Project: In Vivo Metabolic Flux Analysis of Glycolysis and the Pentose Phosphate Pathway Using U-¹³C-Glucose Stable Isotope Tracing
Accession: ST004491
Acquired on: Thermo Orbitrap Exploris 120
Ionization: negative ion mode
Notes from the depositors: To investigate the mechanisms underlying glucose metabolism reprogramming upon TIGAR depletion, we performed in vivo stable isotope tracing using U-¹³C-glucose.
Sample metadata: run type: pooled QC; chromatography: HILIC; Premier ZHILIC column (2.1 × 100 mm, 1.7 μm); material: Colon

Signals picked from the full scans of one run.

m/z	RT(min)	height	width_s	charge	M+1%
82.0298	1.29	2.2e5	4	1	5
121.0156	1.29	9.3e4	8	-	-
152.0353	1.29	9.1e4	4	1	9
140.0353	1.29	7.4e4	4	1	7
124.0404	1.29	4.3e4	4	1	16
153.0305	1.29	2.0e4	4	-	-
80.9652	1.30	1.1e5	4	-	-
94.0298	1.30	2.9e4	3	-	-
123.9020	1.30	2.6e4	8	-	-
98.0248	1.30	4.1e4	5	-	-
73.0296	1.31	2.5e5	3	-	-
114.9341	1.31	1.1e5	5	-	-
98.9490	1.31	7.5e4	13	-	-
116.0717	1.31	6.3e4	5	-	-
79.9573	1.31	4.5e4	5	-	-
117.9287	1.32	2.4e5	15	-	-
80.0016	1.32	2.0e5	11	-	-
84.9906	1.32	1.8e5	3	-	-
117.0207	1.32	1.8e5	3	1	7
112.9856	1.32	1.7e5	4	-	-
124.0074	1.32	8.1e4	10	-	-
80.9168	1.32	8.1e4	5	-	-
118.9269	1.32	6.1e4	8	-	-
91.0553	1.32	4.9e4	3	-	-
121.0349	1.33	1.1e5	3	-	-
125.0105	1.33	2.0e4	5	-	-
121.0156	1.33	2.2e5	3	-	-
145.0268	1.33	2.1e5	6	1	5
118.0159	1.33	2.0e5	5	1	4
119.0237	1.33	1.5e5	5	1	9
134.0109	1.33	9.2e4	5	1	17
79.0176	1.33	9.1e4	4	-	-
108.0315	1.33	8.3e4	4	-	-
107.0237	1.33	7.4e4	5	-	-
90.0097	1.33	6.9e4	5	-	-
110.9580	1.33	6.6e4	3	-	-
119.0364	1.33	4.6e4	6	-	-
134.0346	1.33	4.2e4	5	-	-
133.0267	1.33	4.0e4	5	-	-
103.0176	1.33	4.0e4	5	-	-
133.0395	1.33	3.9e4	5	-	-
148.0500	1.33	2.5e4	6	-	-
100.9461	1.33	2.4e4	12	-	-
94.0046	1.33	2.3e4	6	-	-
111.0311	1.33	2.1e4	5	-	-
82.0172	1.33	1.9e4	5	-	-
104.0128	1.34	1.9e5	4	1	5
112.9992	1.34	6.6e4	6	-	-
106.0285	1.34	6.1e4	6	-	-
149.0342	1.34	4.0e4	6	-	-
107.0125	1.34	3.7e4	6	-	-
145.0392	1.34	3.2e4	6	-	-
158.0347	1.34	1.8e4	5	-	-
96.0203	1.35	2.6e5	3	-	-
141.0170	1.35	2.3e5	1	-	-
84.9907	1.35	2.2e5	5	-	-
109.0156	1.35	1.5e5	4	-	-
128.0353	1.35	1.0e5	3	-	-
82.0284	1.35	6.8e4	5	-	-
131.0236	1.35	3.4e4	6	-	-
156.0190	1.35	2.3e4	5	-	-
136.8916	1.35	1.1e5	6	-	-
130.0873	1.35	1.0e5	10	-	-
134.0235	1.35	9.7e4	4	-	-
123.0186	1.35	7.4e4	6	-	-
99.9257	1.35	6.3e4	4	-	-
112.9225	1.35	3.2e4	9	-	-
142.0161	1.35	2.4e4	6	-	-
96.0203	1.36	2.6e5	4	-	-
157.0131	1.36	3.5e4	3	-	-
102.0560	1.36	2.0e4	84	-	-
130.0283	1.36	1.9e4	6	-	-
80.9168	1.37	1.5e5	3	-	-
129.0557	1.37	9.7e4	33	-	-
151.0400	1.37	6.4e4	3	-	-
118.9269	1.37	6.2e4	4	-	-
154.9473	1.37	5.8e4	2	-	-
133.0148	1.37	3.6e4	5	-	-
123.9020	1.37	2.9e4	3	-	-
107.0503	1.37	2.1e4	3	-	-
117.9287	1.37	2.6e5	5	1	7
135.0421	1.37	1.7e5	14	1	7
78.9189	1.37	1.5e5	4	-	-
128.0353	1.37	1.4e5	3	1	7
112.0404	1.37	1.1e5	3	1	7
114.0561	1.37	1.1e5	5	1	5
94.9806	1.37	7.8e4	9	-	-
101.0244	1.37	7.6e4	3	1	5
76.9700	1.37	2.9e4	22	-	-
100.0404	1.37	2.8e4	3	-	-
83.0250	1.38	1.1e5	2	1	5
114.9341	1.38	1.0e5	5	-	-
136.9913	1.38	5.5e4	2	-	-
126.0308	1.38	4.6e4	7	-	-
143.0713	1.38	3.4e4	6	1	15
143.9156	1.38	2.8e4	5	-	-
80.9168	1.39	1.3e5	8	-	-
74.0247	1.39	6.5e4	12	-	-
98.9490	1.39	6.4e4	3	-	-
108.0316	1.39	4.6e4	8	-	-
115.9445	1.40	2.6e4	3	-	-
79.9573	1.41	4.4e4	3	-	-
117.0557	1.41	2.0e4	4	-	-
79.0176	1.42	2.9e4	7	-	-
110.0360	1.42	2.0e4	38	-	-
132.0747	1.43	4.2e4	4	1	10
119.9761	1.43	3.5e4	7	-	-
101.0610	1.44	8.6e4	2	-	-
125.0469	1.44	2.6e4	3	-	-
73.0295	1.45	2.1e5	6	-	-
119.9470	1.45	3.7e4	6	-	-
112.9225	1.45	3.6e4	8	-	-
158.0822	1.46	4.9e4	5	-	-
71.0502	1.46	4.3e4	4	-	-
126.0309	1.46	4.3e4	6	-	-
153.0323	1.46	2.6e4	4	-	-
96.0203	1.47	1.1e5	2	-	-
129.0193	1.47	9.6e4	2	-	-
124.9880	1.47	2.5e4	2	-	-
71.0139	1.48	2.0e5	3	-	-
153.0669	1.48	5.5e4	1	1	12
118.9269	1.48	2.6e4	3	-	-
111.0088	1.50	1.2e5	4	-	-
99.0087	1.50	1.1e5	3	-	-
74.0247	1.50	6.5e4	5	-	-
144.0019	1.50	3.4e4	14	-	-
96.0203	1.51	1.1e5	8	-	-
153.0669	1.51	9.1e4	2	1	7
109.0156	1.51	5.5e4	2	-	-
124.9880	1.51	3.5e4	2	1	7
130.0873	1.51	1.0e5	4	-	-
84.9907	1.51	9.0e4	8	-	-
101.0608	1.51	7.2e4	7	-	-
116.0717	1.53	6.0e4	12	-	-
115.9207	1.53	2.1e4	2	-	-
145.0268	1.54	8.0e4	3	-	-
106.9185	1.54	4.3e4	2	-	-
79.0176	1.54	2.8e4	4	1	5
89.0244	1.55	2.2e5	2	-	-
88.0404	1.55	1.1e5	16	-	-
130.0873	1.55	9.5e4	2	-	-
87.0451	1.55	4.0e4	7	-	-
122.0347	1.55	1.9e4	9	-	-
149.9866	1.56	1.5e5	2	1	3
128.0353	1.56	1.0e5	5	-	-
145.0268	1.56	7.8e4	3	-	-
72.9931	1.57	2.2e5	1	-	-
99.0087	1.57	2.2e5	2	-	-
129.0193	1.57	1.4e5	6	1	7
111.0088	1.57	1.3e5	3	1	6
122.9758	1.57	9.3e4	3	1	3
85.0295	1.57	8.7e4	13	-	-
102.0197	1.57	6.1e4	9	-	-
126.0309	1.57	4.4e4	6	-	-
87.0087	1.58	2.0e5	3	1	3
83.0138	1.58	1.2e5	9	1	6
130.0873	1.58	9.7e4	3	-	-
98.9490	1.58	6.1e4	13	-	-
104.0128	1.58	6.1e4	7	-	-
147.0298	1.58	4.7e4	14	1	8
124.9880	1.58	3.7e4	6	-	-
119.9470	1.58	2.0e4	3	-	-
114.0561	1.59	4.6e4	7	-	-
108.0315	1.59	3.5e4	8	-	-
99.9258	1.59	3.0e4	3	-	-
99.0087	1.60	2.6e5	3	1	5
85.0295	1.60	8.2e4	9	-	-
101.0608	1.60	6.8e4	7	-	-
74.0247	1.60	6.6e4	9	-	-
100.0040	1.60	8.4e4	4	1	3
112.9856	1.61	1.4e5	13	-	-
145.0268	1.61	7.8e4	2	-	-
85.9996	1.61	7.0e4	7	-	-
112.9992	1.61	3.0e4	4	-	-
124.0073	1.61	2.1e4	4	-	-
118.9269	1.62	2.3e4	5	-	-
87.0451	1.63	2.2e5	2	1	7
130.0873	1.64	9.9e4	4	-	-
78.9189	1.65	5.9e4	9	-	-
116.0717	1.65	6.4e4	6	-	-
98.0248	1.65	3.4e4	6	-	-
119.9470	1.65	2.8e4	6	-	-
154.9474	1.65	1.9e4	10	-	-
112.9857	1.66	1.4e5	6	-	-
121.0156	1.66	8.7e4	5	-	-
94.9806	1.66	6.2e4	12	-	-
80.9168	1.66	6.1e4	4	-	-
126.0309	1.66	5.2e4	7	-	-
73.0295	1.67	1.8e5	4	-	-
80.9651	1.68	7.1e4	1	-	-
79.9573	1.69	3.4e4	1	-	-
99.9258	1.70	3.7e4	4	-	-
151.0260	1.70	3.1e4	1	-	-
128.0353	1.70	1.2e5	10	-	-
138.0560	1.70	5.8e4	1	-	-
71.0138	1.71	2.1e5	6	-	-
79.9573	1.72	1.8e5	3	-	-
96.0203	1.72	1.4e5	6	-	-
111.0200	1.72	1.4e5	4	-	-
145.0268	1.72	9.5e4	6	1	16
